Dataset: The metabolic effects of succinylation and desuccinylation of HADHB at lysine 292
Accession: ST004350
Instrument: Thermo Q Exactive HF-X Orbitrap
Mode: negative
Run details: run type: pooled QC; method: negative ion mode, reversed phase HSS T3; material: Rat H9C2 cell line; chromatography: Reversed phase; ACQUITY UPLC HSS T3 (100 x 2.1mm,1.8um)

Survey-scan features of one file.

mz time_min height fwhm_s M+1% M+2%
435.0011 6.41 8.1e5 22 - -
871.5305 6.41 7.9e5 13 - -
723.5152 6.43 5.3e6 27 52 -
571.3242 6.43 4.9e6 5 46 -
774.5435 6.43 4.7e6 42 - -
300.0259 6.43 3.9e6 7 - -
742.5399 6.43 3.6e6 30 38 -
846.6248 6.43 3.2e6 28 - -
845.6077 6.43 2.8e6 31 - -
793.5778 6.43 2.5e6 27 - -
840.5760 6.43 2.3e6 27 - -
700.5319 6.43 2.2e6 34 - -
788.5341 6.43 2.1e6 28 42 -
764.5982 6.43 1.9e6 26 - -
697.4660 6.43 1.8e6 4 - -
249.1850 6.43 1.2e6 4 - -
255.1598 6.43 1.0e6 11 - -
787.5969 6.43 9.7e5 10 - -
821.6073 6.43 9.3e5 27 - -
337.1322 6.43 9.2e5 4 - -
795.5222 6.43 8.5e5 7 - -
352.1161 6.43 7.9e5 7 - -
215.1643 6.44 3.1e6 7 - -
353.2331 6.44 1.8e6 7 - -
687.5465 6.44 1.8e6 31 - -
767.5459 6.44 1.7e6 4 - -
447.0637 6.44 1.6e6 13 - -
859.5303 6.44 1.3e6 18 - -
435.2508 6.44 1.2e6 19 - -
453.0098 6.44 1.2e6 16 - -
146.0448 6.44 9.6e5 25 - -
261.1126 6.44 8.4e5 4 - -
435.2855 6.44 7.9e5 10 - -
75.0078 6.44 5.6e5 8 - -
600.3254 6.45 6.0e6 14 37 -
285.2065 6.45 5.8e6 8 19 -
885.5503 6.45 3.7e6 45 - -
242.0814 6.45 3.0e6 6 - -
744.5526 6.45 2.5e6 34 - -
866.5938 6.45 1.9e6 25 - -
193.1590 6.45 1.6e6 8 - -
717.5243 6.45 1.3e6 26 - -
864.5706 6.45 9.3e5 9 - -
102.0551 6.45 7.2e5 10 - -
802.5905 6.45 6.6e5 7 - -
255.1968 6.46 5.3e6 6 21 -
243.0097 6.46 1.1e6 31 - -
209.1538 6.46 7.0e5 4 - -
178.1231 6.47 2.7e6 4 - -
380.2796 6.47 1.7e6 7 - -
146.0362 6.47 1.5e6 5 - -
576.3333 6.47 1.4e6 7 - -
149.0088 6.47 1.3e6 10 - -
762.5144 6.47 1.2e6 13 - -
474.2589 6.47 1.2e6 4 - -
133.0647 6.47 8.9e5 5 - -
297.2066 6.47 7.4e5 10 - -
128.0402 6.47 5.3e5 10 - -
389.0752 6.49 3.5e6 9 38 -
167.0195 6.49 2.0e6 8 - -
617.2715 6.49 1.7e6 22 38 -
247.2180 6.49 1.6e6 10 - -
277.1445 6.49 1.2e6 16 - -
738.5360 6.49 1.1e6 19 - -
834.5251 6.49 1.1e6 27 - -
349.2158 6.49 9.8e5 13 - -
281.1241 6.49 9.0e5 4 - -
689.5550 6.49 8.6e5 6 - -
290.1753 6.49 7.6e5 4 - -
427.0506 6.49 7.6e5 8 - -
467.3331 6.49 7.4e5 9 - -
598.3094 6.49 6.7e5 7 - -
474.6872 6.49 6.7e5 5 - -
114.0187 6.49 5.1e5 7 - -
115.0584 6.49 4.9e5 6 - -
721.5026 6.50 2.0e6 26 - -
161.0596 6.50 1.8e6 6 - -
253.1439 6.50 1.8e6 9 - -
425.0512 6.50 1.6e6 7 - -
191.0188 6.50 1.4e6 27 - -
99.0078 6.50 1.1e6 12 - -
398.2661 6.50 7.3e5 6 - -
251.1129 6.50 6.9e5 3 - -
233.1037 6.50 6.6e5 4 - -
311.2227 6.51 4.2e6 18 26 -
327.2174 6.51 2.5e6 9 - -
267.1600 6.51 1.9e6 7 - -
294.1621 6.51 1.8e6 5 - -
736.5263 6.51 1.7e6 25 - -
726.5427 6.51 1.5e6 30 - -
353.1808 6.51 1.4e6 5 - -
814.5613 6.51 1.3e6 10 - -
253.2170 6.51 1.3e6 11 - -
295.2633 6.51 1.2e6 18 - -
365.2665 6.51 1.1e6 10 - -
287.1870 6.51 1.1e6 9 - -
265.0907 6.51 1.1e6 4 - -
315.1757 6.51 1.1e6 5 - -
400.3418 6.51 9.8e5 3 - -
179.0340 6.51 9.2e5 13 - -
